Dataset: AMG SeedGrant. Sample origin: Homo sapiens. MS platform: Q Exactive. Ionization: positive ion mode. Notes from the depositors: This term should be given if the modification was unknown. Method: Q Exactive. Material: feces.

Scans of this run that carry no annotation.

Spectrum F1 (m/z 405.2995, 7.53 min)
**major (over 15%)** 151.0753, 191.1064, 387.2888
**minor (up to 15%)** 175.1117, 177.0909, 205.1221, 369.2780, 405.2964

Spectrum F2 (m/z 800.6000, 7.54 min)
**major (over 15%)** 355.2626, 357.2784, 373.2730, 729.5440, 747.5548
**minor (up to 15%)** 89.0601, 133.0858, 247.1687, 319.2410, 337.2523, 339.2679, 391.2827, 711.5331, 765.5626, 783.5753

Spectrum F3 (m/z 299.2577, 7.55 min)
**major (over 15%)** 81.0704, 83.0861, 95.0859, 97.1016, 109.1015, 111.1171, 123.1169, 141.1273, 245.2261, 253.2523, 263.2364, 281.2475, 299.2575
**minor (up to 15%)** 107.0856, 121.1016, 125.1324, 133.1013, 149.1326, 161.1324, 163.1479, 165.1273, 193.1582

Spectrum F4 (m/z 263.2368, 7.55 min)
**major (over 15%)** 81.0704, 95.0860, 109.1015, 245.2263, 263.2367
**minor (up to 15%)** 83.0861, 93.0703, 107.0861, 119.0860, 121.1014, 123.1170, 133.1011, 135.1168, 137.1324, 147.1169, 149.1324, 151.1482, 161.1324, 163.1481, 165.1638, 175.1482, 179.1793

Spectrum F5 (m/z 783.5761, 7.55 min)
**major (over 15%)** 355.2628, 357.2784, 373.2733, 711.5336, 729.5443
**minor (up to 15%)** 135.1169, 149.1326, 161.1322, 175.1485, 195.1378, 215.1794, 221.1535, 247.1686, 261.1843, 275.2000, 319.2415, 321.2557, 337.2520, 339.2675, 391.2834, 747.5554, 765.5642

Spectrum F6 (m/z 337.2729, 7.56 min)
**major (over 15%)** 337.2738
**minor (up to 15%)** 81.0705, 83.0861, 93.0700, 95.0858, 97.1016, 107.0858, 109.1012, 111.1173, 121.1015, 123.1169, 135.1167, 137.1329, 147.1169, 149.1326, 161.1322, 163.1480, 189.1641, 245.2263, 263.2374, 319.2635, 320.3033

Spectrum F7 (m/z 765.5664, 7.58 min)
**major (over 15%)** 355.2626, 357.2783, 373.2732, 711.5354, 729.5435
**minor (up to 15%)** 89.0603, 133.0859, 135.1167, 161.1320, 175.1484, 215.1792, 221.1535, 247.1682, 261.1837, 275.1994, 319.2414, 321.2577, 337.2516, 339.2679, 391.2839, 705.3815, 747.5552

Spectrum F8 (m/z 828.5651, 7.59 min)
**major (over 15%)** 215.1276, 227.2003, 828.5668
**minor (up to 15%)** 89.0601, 133.0859, 197.1167, 259.1535, 271.2263, 303.1797, 359.2786

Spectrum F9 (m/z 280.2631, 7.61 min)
**major (over 15%)** 81.0704, 95.0859, 96.0892, 97.1016, 109.1014, 110.1047, 123.1168, 137.1324, 245.2260, 263.2366, 280.2635
**minor (up to 15%)** 82.0738, 83.0860, 121.1012, 124.1203, 133.1010, 135.1168, 149.1324, 151.1482, 161.1324, 163.1479, 165.1637

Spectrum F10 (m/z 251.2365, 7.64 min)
**major (over 15%)** 81.0704, 83.0861, 95.0859, 97.1015, 109.1014, 121.1014, 123.1168, 135.1168, 137.1323, 149.1324, 233.2260, 251.2366
**minor (up to 15%)** 93.0705, 107.0859, 111.1170, 151.1482, 163.1115, 163.1479, 177.1635, 181.1225, 195.1378, 215.1799

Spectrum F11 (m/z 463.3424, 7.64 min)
**major (over 15%)** 223.0634, 255.2314, 299.0612, 333.2779, 445.3293
**minor (up to 15%)** 81.0703, 95.0860, 109.1017, 163.1481, 165.0907, 167.0556, 171.1376, 179.1428, 223.1689, 225.0433, 249.1848, 297.0818, 347.2933, 355.0695, 409.3077, 427.3167, 463.3417

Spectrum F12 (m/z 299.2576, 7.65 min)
**major (over 15%)** 81.0704, 83.0861, 95.0859, 97.1015, 109.1014, 111.1171, 123.1170, 125.1325, 141.1272, 245.2261, 253.2521, 263.2367, 281.2470, 299.2573
**minor (up to 15%)** 107.0861, 121.1014, 133.1011, 147.1169, 161.1319, 163.1476, 165.1266, 193.1581

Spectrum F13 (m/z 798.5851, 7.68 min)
**major (over 15%)** 353.2470, 355.2627, 357.2782, 371.2574, 389.2679, 727.5288, 745.5399
**minor (up to 15%)** 89.0602, 133.0861, 215.1796, 221.1529, 243.2101, 261.1852, 275.2000, 321.2568, 335.2357, 337.2524, 339.2671, 373.2717, 763.5481, 781.5614, 798.5947

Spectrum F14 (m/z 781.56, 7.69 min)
**major (over 15%)** 353.2470, 355.2623, 357.2783, 371.2576, 389.2681
**minor (up to 15%)** 81.0704, 89.0602, 95.0861, 133.0859, 135.1168, 215.1796, 221.1537, 261.1862, 275.2009, 321.2554, 335.2354, 339.2680, 661.3901, 721.4169, 727.5275, 745.5378, 763.5458

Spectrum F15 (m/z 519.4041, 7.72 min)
**major (over 15%)** 95.0858, 389.3411, 465.3717, 483.3830, 501.3937, 519.4019
**minor (up to 15%)** 81.0701, 109.1015, 121.1014, 123.1171, 135.1170, 147.1164, 175.1483, 221.0393, 223.1683, 251.2004, 262.2609, 279.2305, 333.2776, 335.2929, 371.3315, 405.2986

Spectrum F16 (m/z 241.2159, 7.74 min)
**major (over 15%)** 81.0704, 83.0861, 85.1018, 95.0858, 97.0651, 97.1016, 107.0856, 109.1014, 111.1169, 121.1013, 123.1167, 125.0962, 135.1167, 139.1118, 149.1323, 153.1273, 163.1480, 167.1431, 205.1949, 223.2053
**minor (up to 15%)** 93.0703, 111.0808

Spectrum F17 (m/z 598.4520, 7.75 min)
**major (over 15%)** 255.2315
**minor (up to 15%)** 89.0602, 133.0859, 177.1122, 581.4248, 598.4521

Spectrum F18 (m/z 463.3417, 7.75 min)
**major (over 15%)** 81.0705, 95.0859, 161.1323, 163.1478, 179.1428, 223.1687, 235.1689, 249.1847, 255.2316, 327.2321, 333.2780, 335.2940, 347.2942, 363.2530, 409.3091, 427.3180, 445.3296, 463.3438
**minor (up to 15%)** 107.0859, 129.0546, 165.0907, 175.1477

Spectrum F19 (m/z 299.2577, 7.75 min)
**major (over 15%)** 81.0704, 83.0861, 95.0859, 97.1015, 109.1015, 111.1171, 123.1168, 125.1325, 141.1272, 245.2259, 253.2524, 263.2361, 281.2483, 299.2569
**minor (up to 15%)** 119.0852, 133.1012, 135.1166, 137.1323, 147.1162, 149.1320, 151.1116, 161.1322

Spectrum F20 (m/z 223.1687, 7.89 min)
**major (over 15%)** 81.0704, 93.0703, 95.0859, 107.0857, 109.1016, 121.1013, 131.0855, 135.0804, 149.0958, 153.0906, 163.1479, 167.1060, 187.1479, 205.1585, 223.1690
**minor (up to 15%)** 79.0547, 91.0547, 135.1165, 145.1011, 161.1323, 163.1118, 177.1637

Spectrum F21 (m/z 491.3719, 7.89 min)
**major (over 15%)** 81.0704, 161.1324, 263.2000, 277.2154, 361.3095, 375.3267, 437.3393, 455.3511, 473.3620, 491.3766
**minor (up to 15%)** 95.0858, 109.1012, 119.0858, 121.1012, 133.1011, 135.1166, 175.1479, 179.1431, 234.2287, 251.1998, 347.2940, 391.2823

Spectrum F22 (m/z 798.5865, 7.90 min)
**major (over 15%)** 353.2469, 355.2625, 357.2782, 371.2572, 389.2682, 745.5373, 763.5495
**minor (up to 15%)** 89.0603, 133.0860, 185.1168, 227.1993, 245.1540, 271.1685, 309.2585, 335.2367, 337.2520, 339.2679, 373.2730, 391.2843, 727.5274, 781.5602, 798.5759

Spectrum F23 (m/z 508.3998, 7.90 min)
**major (over 15%)** 95.0859, 161.1325, 263.2003, 277.2162, 361.3092, 375.3267, 437.3401, 473.3621
**minor (up to 15%)** 81.0705, 93.0702, 99.0446, 119.0856, 135.1170, 137.1327, 149.1325, 179.1426, 245.1895, 251.2004, 347.2944, 391.2842, 455.3506, 491.3729

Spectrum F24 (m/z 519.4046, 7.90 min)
**major (over 15%)** 81.0704, 95.0858, 109.1013, 123.1171, 135.1169, 193.1221, 262.2609, 279.2324, 333.2777, 335.2929, 382.3024, 465.3736, 483.3833, 501.3932, 519.4040
**minor (up to 15%)** 121.1013, 151.1476, 163.1478, 167.1064, 223.1689, 261.2579, 319.2631

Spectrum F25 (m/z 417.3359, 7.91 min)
**major (over 15%)** 81.0704, 95.0861, 109.1013, 121.1014, 123.1168, 135.1165, 149.1323, 161.1323, 163.1481, 165.0910, 177.1634, 217.1941, 221.1532, 358.2819, 399.3261, 417.3383
**minor (up to 15%)** 89.0602, 107.0859, 133.0859, 175.1483, 203.1790, 289.2165

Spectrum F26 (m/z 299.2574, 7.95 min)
**major (over 15%)** 81.0704, 83.0859, 95.0859, 97.1014, 109.1016, 111.1171, 123.1171, 125.1325, 133.1013, 141.1273, 161.1324, 163.1480, 245.2263, 253.2525, 258.2705, 263.2364, 281.2476, 299.2571
**minor (up to 15%)** 135.1172, 137.1323, 165.1270, 193.1595

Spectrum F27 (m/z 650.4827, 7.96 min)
**major (over 15%)** 307.2626
**minor (up to 15%)** 81.0704, 86.0605, 89.0602, 95.0859, 109.1013, 133.0859, 177.1120, 633.4564, 650.4834

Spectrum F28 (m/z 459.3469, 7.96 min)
**major (over 15%)** 165.0909, 205.1222, 413.3409, 441.3351, 459.3467
**minor (up to 15%)** 81.0704, 95.0859, 97.1017, 109.1015, 149.0962, 149.1321, 163.1115, 175.1116, 177.0909, 191.1063, 199.1113, 201.1271, 203.1066, 219.1375, 231.1380, 395.3311, 423.3238

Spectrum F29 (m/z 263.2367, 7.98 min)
**major (over 15%)** 81.0704, 95.0859, 109.1014, 245.2260, 263.2365
**minor (up to 15%)** 83.0860, 93.0703, 107.0857, 119.0857, 121.1013, 123.1169, 133.1012, 135.1168, 137.1325, 147.1166, 149.1324, 161.1322, 163.1480, 165.1636, 175.1480, 179.1791, 189.1635

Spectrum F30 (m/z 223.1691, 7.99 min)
**major (over 15%)** 81.0704, 93.0704, 95.0859, 107.0859, 109.1015, 121.1013, 135.0804, 149.0961, 153.0909, 163.1480, 167.1064, 177.1639, 187.1479, 205.1585, 223.1689
**minor (up to 15%)** 79.0547, 83.0860, 121.0650, 123.1169, 131.0857, 145.1009, 163.1117

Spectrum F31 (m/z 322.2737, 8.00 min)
**major (over 15%)** 83.0860, 95.0859, 97.1015, 111.1171, 125.1325, 245.2260, 263.2365, 281.2471, 322.2739
**minor (up to 15%)** 81.0704, 109.1013, 123.1168, 133.1012, 147.1167, 149.1324, 161.1323, 163.1478, 165.1273, 175.1479, 179.1428, 193.1587, 221.2261

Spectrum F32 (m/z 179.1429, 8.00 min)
**major (over 15%)** 81.0704, 95.0859, 109.1015, 135.1168, 161.1323, 179.1428
**minor (up to 15%)** 79.0548, 91.0545, 93.0704, 97.0653, 97.1017, 99.0809, 105.0703, 107.0858, 119.0858, 121.1013, 123.0806, 123.1171, 133.1012, 137.0818, 137.1324, 155.9747

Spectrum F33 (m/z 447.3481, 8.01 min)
**major (over 15%)** 155.0101, 183.0414, 447.3471
**minor (up to 15%)** 81.0706, 95.0859, 98.9843, 109.1014, 121.1012, 135.1172, 153.0545, 181.1591, 411.3195, 429.3376

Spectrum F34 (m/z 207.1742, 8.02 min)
**major (over 15%)** 81.0704, 95.0858, 109.1014, 133.1012, 147.1167, 189.1635, 207.1740
**minor (up to 15%)** 83.0860, 85.0652, 93.0705, 99.0806, 105.0701, 107.0859, 115.9640, 119.0856, 121.1012, 123.1168, 135.1163, 149.1324, 151.1112, 161.1321, 163.1477

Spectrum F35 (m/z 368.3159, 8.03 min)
**major (over 15%)** 86.0969, 104.0709, 132.1019, 368.3148
**minor (up to 15%)** 81.0704, 118.0867, 322.3101, 350.3051

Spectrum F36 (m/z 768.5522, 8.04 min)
**major (over 15%)** 199.1327, 227.2003, 768.5482
**minor (up to 15%)** 87.0443, 89.0601, 109.1012, 133.0858

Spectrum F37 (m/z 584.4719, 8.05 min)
**major (over 15%)** 89.0601, 133.0859, 177.1119, 285.2781, 371.2268, 567.4457, 584.4792
**minor (up to 15%)** 83.0861, 85.1016, 87.0446, 97.1016, 99.1169, 111.1171, 117.0913, 131.0703, 221.1377, 227.2005, 239.1491, 283.1747, 327.2017, 329.3033, 549.4467

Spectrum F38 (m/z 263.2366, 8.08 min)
**major (over 15%)** 81.0704, 95.0859, 109.1014, 245.2260, 263.2365
**minor (up to 15%)** 83.0861, 97.1015, 107.0855, 121.1012, 123.1169, 133.1011, 135.1166, 137.1324, 147.1165, 149.1324, 151.1482, 161.1322, 163.1474, 165.1637, 175.1476, 179.1789, 189.1631

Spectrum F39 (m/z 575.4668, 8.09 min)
**major (over 15%)** 371.3303, 389.3407, 461.3615, 557.4559, 575.4658
**minor (up to 15%)** 81.0704, 95.0857, 97.1016, 125.0963, 135.1168, 161.1321, 175.1476, 187.1324, 189.1120, 205.0970, 279.2311, 377.3418, 387.3630, 425.3398, 469.3392, 521.4341, 539.4460

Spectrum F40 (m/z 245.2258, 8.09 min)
**major (over 15%)** 133.1013, 245.2260
**minor (up to 15%)** 79.0551, 81.0703, 91.0546, 95.0859, 105.0702, 107.0857, 109.1014, 119.0858, 121.1015, 123.1170, 135.1165, 147.1167, 149.1322, 151.1480, 161.1322, 163.1477, 175.1475, 189.1633, 203.1790, 217.1944

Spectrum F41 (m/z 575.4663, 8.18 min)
**major (over 15%)** 371.3305, 389.3410, 557.4562, 575.4654
**minor (up to 15%)** 81.0705, 95.0860, 97.1015, 109.1016, 123.1170, 125.0962, 139.1117, 175.1477, 187.1333, 189.1124, 205.0969, 279.2310, 387.3643, 403.3573, 461.3619, 469.3449, 521.4344, 539.4458

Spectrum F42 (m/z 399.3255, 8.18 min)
**major (over 15%)** 381.3147, 399.3241
**minor (up to 15%)** 81.0703, 95.0859, 107.0855, 109.1017, 119.0856, 121.1012, 123.1166, 133.1013, 135.1167, 149.1321, 157.1005, 159.1166, 163.1475, 187.1467, 287.2363, 363.3033

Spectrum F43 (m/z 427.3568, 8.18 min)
**major (over 15%)** 165.0909, 427.3568
**minor (up to 15%)** 81.0704, 83.0860, 95.0859, 97.1015, 109.1014, 111.1170, 123.1170, 149.0961, 163.1117, 175.1115, 177.0909, 191.1063, 201.1270, 203.1066, 203.1427, 205.1222, 219.1380, 231.1380, 345.2787

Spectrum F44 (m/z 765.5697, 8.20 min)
**major (over 15%)** 355.2627, 357.2780
**minor (up to 15%)** 245.1540, 247.1688, 319.2416, 337.2519, 339.2663, 373.2726, 711.5351, 729.5432, 747.5543

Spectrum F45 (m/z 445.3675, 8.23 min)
**major (over 15%)** 165.0909, 427.3572
**minor (up to 15%)** 81.0704, 83.0859, 95.0859, 97.1015, 109.1015, 111.1171, 123.1169, 149.0962, 151.0755, 163.1115, 166.0861, 177.0908, 191.1064, 203.1070, 203.1429, 205.1222, 219.1376, 231.1378, 283.2633, 345.2779

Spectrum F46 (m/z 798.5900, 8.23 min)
**major (over 15%)** 355.2627, 745.5392
**minor (up to 15%)** 245.1535, 319.2408, 337.2521, 353.2475, 357.2776, 371.2581, 373.2737, 727.5281, 763.5500, 781.5627, 798.5870

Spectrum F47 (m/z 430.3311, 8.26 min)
**major (over 15%)** 120.0808, 166.0860
**minor (up to 15%)** 384.3254, 430.3310

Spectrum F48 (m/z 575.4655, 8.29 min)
**major (over 15%)** 279.2312, 371.3301, 389.3407, 539.4457, 557.4555, 575.4669
**minor (up to 15%)** 81.0704, 83.0862, 95.0857, 97.1017, 107.0861, 109.1014, 123.1168, 125.0959, 137.1324, 147.1167, 165.1273, 189.1121, 403.3574, 461.3598, 475.3769, 521.4365

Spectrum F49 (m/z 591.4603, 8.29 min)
**major (over 15%)** 81.0703, 95.0859, 109.1015, 277.2162, 279.2313, 387.3252, 389.3412, 401.3415, 537.4305, 555.4394, 573.4500, 591.4634
**minor (up to 15%)** 97.1015, 107.0857, 121.1013, 123.1167, 125.0961, 135.1167, 137.1325, 295.2262, 459.3467, 473.3612

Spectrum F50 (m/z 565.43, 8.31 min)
**major (over 15%)** 283.2627
**minor (up to 15%)** 89.0602, 133.0858, 281.2946, 282.2786, 299.3053, 309.3257, 310.3098, 327.3360, 565.4350

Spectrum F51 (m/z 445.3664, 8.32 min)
**major (over 15%)** 165.0909, 427.3580, 445.3711
**minor (up to 15%)** 81.0704, 83.0860, 95.0859, 97.1015, 109.1014, 111.1171, 149.0961, 163.1117, 177.0907, 191.1064, 199.1117, 203.1061, 205.1223, 219.1373, 231.1385, 345.2797

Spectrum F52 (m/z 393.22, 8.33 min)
**major (over 15%)** 329.1767, 347.1874
**minor (up to 15%)** 149.0229, 150.0265, 151.0283, 167.0339, 307.1345, 309.1499, 311.1656, 327.1613, 352.1926, 365.1987, 370.2035

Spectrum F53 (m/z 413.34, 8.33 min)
**major (over 15%)** 395.3304, 413.3402
**minor (up to 15%)** 81.0703, 95.0860, 97.1014, 109.1012, 121.1015, 123.1171, 133.1011, 145.1011, 155.0851, 157.1012, 159.1164, 161.1320, 163.1479, 197.1322, 253.1951, 301.1402, 377.3195

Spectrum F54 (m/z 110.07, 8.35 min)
**major (over 15%)** 87.0045, 110.0715
**minor (up to 15%)** 77.9992, 90.9481, 96.0097

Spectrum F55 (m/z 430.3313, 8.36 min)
**major (over 15%)** 120.0809, 166.0861
**minor (up to 15%)** 384.3265, 430.3312

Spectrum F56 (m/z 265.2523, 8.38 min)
**major (over 15%)** 95.0859, 135.1169, 247.2416, 265.2522
**minor (up to 15%)** 81.0704, 83.0861, 93.0704, 97.1015, 107.0858, 109.1013, 111.0806, 111.1171, 121.1011, 123.1168, 125.1327, 137.1322, 149.1326, 151.1477, 163.1481, 165.1635, 177.1635, 191.1791

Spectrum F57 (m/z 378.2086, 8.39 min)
**major (over 15%)** 335.1663, 337.1818, 355.1925
**minor (up to 15%)** 86.0969, 89.0601, 151.0967, 333.1507, 353.1757

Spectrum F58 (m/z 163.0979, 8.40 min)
**major (over 15%)** 81.0452, 82.0531, 122.0714, 123.0792, 136.0869, 163.0976
**minor (up to 15%)** 80.9681, 81.0708, 83.0608, 95.0607, 96.0686, 97.0765, 98.0714, 107.0858, 109.0765, 110.0714, 120.0555, 121.0763, 121.1014, 135.1167, 140.0818, 146.0714

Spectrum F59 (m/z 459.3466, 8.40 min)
**major (over 15%)** 165.0909, 205.1221, 413.3413, 441.3354, 459.3459
**minor (up to 15%)** 81.0704, 83.0860, 95.0860, 97.1014, 109.1014, 111.1172, 149.0960, 163.1119, 175.1113, 177.0909, 191.1067, 203.1063, 219.1376, 231.1376, 385.3077, 395.3310, 423.3228

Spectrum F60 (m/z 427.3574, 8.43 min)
**major (over 15%)** 165.0908, 253.1948, 409.3459, 427.3569
**minor (up to 15%)** 81.0706, 83.0865, 95.0857, 97.1019, 107.0860, 109.1014, 111.1174, 121.1020, 123.1174, 149.0967, 149.1328, 157.1016, 163.1492, 189.1644, 191.1076, 205.1230, 245.1908, 391.3367

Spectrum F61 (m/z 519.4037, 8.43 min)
**major (over 15%)** 403.3568, 465.3727, 483.3809, 501.3932, 519.4052
**minor (up to 15%)** 81.0704, 95.0857, 99.0442, 107.0857, 109.1014, 121.1012, 123.1170, 149.1326, 161.1325, 175.1483, 279.2317, 291.2318, 305.2478, 385.3084, 389.3397, 419.3143, 455.3886

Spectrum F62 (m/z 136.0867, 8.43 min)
**major (over 15%)** 95.0608, 96.0686, 109.0763, 136.0867
**minor (up to 15%)** 83.0609, 91.0544, 93.0448, 94.0657, 119.0604

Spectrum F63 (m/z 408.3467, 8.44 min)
**major (over 15%)** 86.0969, 146.1174, 408.3463
**minor (up to 15%)** 227.2002, 348.3259, 355.2615, 363.3094, 376.3209
